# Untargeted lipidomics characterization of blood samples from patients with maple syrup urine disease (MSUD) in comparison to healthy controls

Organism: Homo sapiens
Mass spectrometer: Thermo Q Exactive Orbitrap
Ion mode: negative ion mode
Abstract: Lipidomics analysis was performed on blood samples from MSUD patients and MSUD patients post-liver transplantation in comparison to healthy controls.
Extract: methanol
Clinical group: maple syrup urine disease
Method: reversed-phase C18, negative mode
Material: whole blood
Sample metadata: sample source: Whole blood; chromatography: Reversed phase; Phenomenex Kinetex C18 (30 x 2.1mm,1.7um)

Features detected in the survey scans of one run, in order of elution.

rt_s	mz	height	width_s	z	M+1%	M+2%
4	184.117	1.1e4	2	-	-	-
4	225.088	7.5e3	4	-	-	-
4	226.145	7.9e3	3	-	-	-
5	138.074	8.7e3	6	-	-	-
6	134.046	8.4e3	5	-	-	-
6	301.217	7.4e3	5	-	-	-
6	218.113	8.9e3	7	-	-	-
6	189.103	8.6e3	3	-	-	-
6	159.055	8.1e3	5	-	-	-
6	261.146	7.7e3	2	-	-	-
7	273.098	9.6e3	3	-	-	-
7	138.030	9.1e3	7	-	-	-
7	167.045	8.2e3	8	-	-	-
7	133.059	8.6e3	5	-	-	-
8	315.182	9.2e3	4	-	-	-
8	271.119	8.6e3	3	-	-	-
8	172.142	8.3e3	7	-	-	-
8	204.970	7.8e3	8	-	-	-
8	253.156	8.0e3	3	-	-	-
8	248.080	7.7e3	6	-	-	-
8	214.189	6.7e3	3	-	-	-
8	140.034	9.1e3	8	-	-	-
8	132.065	7.6e3	3	-	-	-
8	221.121	7.1e3	3	-	-	-
9	185.111	9.2e3	4	-	-	-
9	197.082	8.0e3	4	-	-	-
9	327.254	7.4e3	3	-	-	-
9	268.167	1.1e4	8	-	-	-
9	228.160	9.7e3	3	-	-	-
9	200.082	8.5e3	5	-	-	-
9	185.129	7.0e3	3	-	-	-
13	341.109	1.4e5	6	-	-	-
14	143.034	2.2e5	5	-	-	-
16	243.039	1.7e5	5	-	-	-
16	584.812	1.7e5	6	-	-	-
16	478.931	1.5e5	6	-	-	-
16	467.961	1.0e5	6	-	-	-
16	232.921	1.0e5	7	-	-	-
17	728.797	2.1e5	5	-	-	-
17	712.823	2.1e5	5	-	-	-
